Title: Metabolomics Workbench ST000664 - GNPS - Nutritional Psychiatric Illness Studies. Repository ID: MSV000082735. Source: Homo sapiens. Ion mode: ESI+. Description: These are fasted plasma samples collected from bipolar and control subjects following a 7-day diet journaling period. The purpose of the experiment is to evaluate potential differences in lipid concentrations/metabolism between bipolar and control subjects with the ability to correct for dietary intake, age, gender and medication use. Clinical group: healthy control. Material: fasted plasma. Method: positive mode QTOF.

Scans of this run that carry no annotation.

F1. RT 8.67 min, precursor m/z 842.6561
116.9667 5
184.0731 47
185.0774 6
195.0356 100
264.2686 2
630.6086 6
648.5962 3
648.6196 5
782.5771 4
784.5660 13
784.6005 7
824.7211 7

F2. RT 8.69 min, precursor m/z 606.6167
217.0165 1
265.2693 1
266.2831 21
284.2967 4
340.3555 9
588.6035 24
606.6139 100

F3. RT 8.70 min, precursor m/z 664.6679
59.0626 11
266.2815 2
278.2852 10
279.2885 10
280.2909 5
296.2906 3
297.2969 4
605.0696 2
606.6198 2
608.3879 3
616.6327 3
628.6345 5
629.5246 6
629.5555 2
646.6370 59
647.5391 6
647.6620 4
664.6627 100

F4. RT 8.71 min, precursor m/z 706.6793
59.0628 13
333.2800 1
339.2900 1
385.3493 3
407.3118 1
409.3307 1
411.3476 3
433.3329 2
489.3972 1
573.4802 1
630.5980 1
630.6236 3
647.5357 1
671.5739 1
689.5571 1
689.5760 1
704.4283 1
706.6779 100

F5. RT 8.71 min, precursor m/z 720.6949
59.0627 10
184.0714 1
278.2884 1
579.5339 10
605.5384 1
644.5967 1
644.6279 4
662.6408 1
720.6936 100

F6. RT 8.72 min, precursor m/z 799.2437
59.0622 6
184.0735 10
217.0184 65
393.0361 5
411.0463 100
587.0446 9
587.0708 6
605.0692 35
739.5616 2
781.0744 3
799.2432 61

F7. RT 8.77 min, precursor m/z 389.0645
116.9686 27
134.9779 5
152.9884 2
195.0362 100
371.0557 22
389.0641 7

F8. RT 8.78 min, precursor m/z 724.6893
59.0626 11
161.1291 5
264.2742 12
265.2747 6
321.2313 6
369.3513 72
370.3606 17
371.3559 12
603.0282 5
618.6153 13
619.6147 46
621.0474 8
625.6099 8
625.6367 12
637.6348 23
689.5822 6
707.5917 7
724.6877 100

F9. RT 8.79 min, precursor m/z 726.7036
59.0640 13
60.0642 1
155.0035 1
369.3480 4
370.3431 1
370.3641 2
439.3366 2
453.3578 2
543.5011 2
585.5154 3
611.5315 4
667.4927 8
668.5915 3
668.6229 11
668.6547 4
709.4908 2
709.5284 1
726.7067 100

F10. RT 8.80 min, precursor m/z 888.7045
59.0635 6
195.0361 25
253.0890 100
694.6730 14
828.6052 3
829.6128 3
829.6489 2
830.6434 3
830.6979 14
853.7252 4
871.7299 2

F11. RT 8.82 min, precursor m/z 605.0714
217.0180 100
235.0340 2
411.0455 93
587.0443 4

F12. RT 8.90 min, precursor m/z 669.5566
59.0629 10
266.2785 2
282.2750 1
284.2858 7
313.2711 6
329.2391 1
341.3075 10
354.3720 3
369.3657 4
369.3752 2
370.3578 5
395.3471 4
396.3353 3
620.6270 12
634.5760 20
651.6085 2
651.6389 26
669.5552 100

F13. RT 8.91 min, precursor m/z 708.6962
59.0632 18
155.1444 1
183.1737 1
263.2359 1
264.2673 1
409.3307 1
411.3461 25
463.3788 2
491.4060 23
519.4367 21
547.4683 2
632.6290 6
650.6439 1
690.6710 1
691.5870 1
706.4073 1
708.6911 100

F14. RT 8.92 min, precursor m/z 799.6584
59.0626 1
184.0728 15
217.0179 8
218.0224 2
411.0457 14
412.0501 3
552.5153 1
588.0732 1
605.0729 2
606.0957 2
695.6096 4
739.5371 1
739.6339 1
750.5053 1
763.6229 1
781.6627 2
797.0975 1
799.6536 100

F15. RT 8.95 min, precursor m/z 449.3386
59.0627 100
134.9723 2
195.0337 35
196.0416 20
197.0349 24
254.0907 9
373.0609 27
449.3392 87

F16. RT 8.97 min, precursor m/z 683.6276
59.0625 40
283.2502 8
367.3366 8
368.3375 23
383.3308 10
384.3234 30
385.3430 48
386.3492 77
409.3316 17
410.3339 29
437.3675 11
438.3643 9
466.3918 9
496.4403 9
550.4938 10
578.5145 26
665.6656 79
672.6265 100

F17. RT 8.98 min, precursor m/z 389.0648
116.9679 27
134.9780 4
195.0357 100
371.0545 21
389.0637 6

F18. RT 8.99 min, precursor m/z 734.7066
59.0622 6
183.1726 7
184.0727 15
261.2245 7
437.3606 38
439.3761 49
463.3734 14
489.3875 14
491.4135 9
517.4230 100
519.4247 6
519.4514 6
545.4547 19
573.4788 15
635.6559 7
699.5978 9
717.6026 11
734.7063 55

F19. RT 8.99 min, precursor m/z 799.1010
217.0173 54
393.0374 4
411.0463 100
587.0576 7
605.0732 31
799.0980 17

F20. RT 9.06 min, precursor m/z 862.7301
184.0713 2
261.2211 3
545.4527 7
547.4724 6
549.4823 12
564.4636 2
565.4740 4
571.4794 3
573.4877 5
575.4996 8
589.4810 4
599.5015 5
617.5118 4
804.6876 11
809.6913 4
827.7137 39
845.7098 8
862.7393 100

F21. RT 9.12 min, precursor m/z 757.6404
59.0621 5
184.0751 6
613.8820 1
672.6238 5
675.6381 10
675.6602 5
699.4946 1
757.6422 100

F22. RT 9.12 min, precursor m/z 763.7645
59.0634 6
184.0736 7
264.2685 5
278.2844 15
628.6366 7
646.6454 100
664.6574 29
763.7579 19

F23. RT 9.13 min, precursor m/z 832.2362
184.0732 3
221.0843 4
266.9984 1
281.0501 8
295.1067 1
341.0134 3
355.0699 24
415.0382 2
429.0895 5
489.0595 1
503.1059 4
520.4440 3
577.1203 2
649.5333 1
773.5248 1
815.2160 1
829.5739 1
832.2382 100

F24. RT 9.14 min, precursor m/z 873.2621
59.0635 7
184.0738 9
185.0743 1
195.0362 3
674.6584 1
813.5864 1
815.6872 4
815.7157 2
855.6821 1
873.2630 100

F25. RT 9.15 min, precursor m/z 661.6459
346.3373 8
360.3488 8
626.6087 100
661.6483 13

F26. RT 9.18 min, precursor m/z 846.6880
116.9681 1
184.0727 7
185.0769 1
195.0353 25
535.4630 1
573.4892 1
575.4981 1
652.6664 1
661.6094 4
784.6261 1
786.6033 2
787.5503 1
787.5992 1
788.6118 14
788.6805 1
829.6940 1
846.6897 100

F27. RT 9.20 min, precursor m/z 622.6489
254.2770 1
268.2995 21
282.3156 2
286.3110 4
321.2793 6
325.3127 4
354.3724 7
371.0507 2
604.6330 29
605.5688 1
605.6059 1
622.6448 100

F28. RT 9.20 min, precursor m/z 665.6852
264.2685 19
265.2709 15
278.2834 4
279.2872 3
282.2785 3
283.2833 2
617.6436 2
629.6404 11
647.6505 100

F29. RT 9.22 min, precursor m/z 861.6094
195.0348 40
545.4536 4
547.4619 7
548.4653 7
548.4903 6
550.4984 7
562.4608 6
563.4567 12
564.4716 14
575.4891 4
576.5126 6
588.4692 8
590.4850 5
604.5419 6
615.4882 5
616.5008 10
844.7048 23
861.6146 100

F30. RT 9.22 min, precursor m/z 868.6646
100.1146 9
184.0732 18
217.0207 13
264.2632 5
292.2966 19
670.6948 11
674.6371 90
674.6725 5
686.6313 12
688.7006 31
783.5716 15
808.5289 5
808.5664 7
808.6022 12
810.5939 100
850.7517 70
851.6995 7
851.7407 7
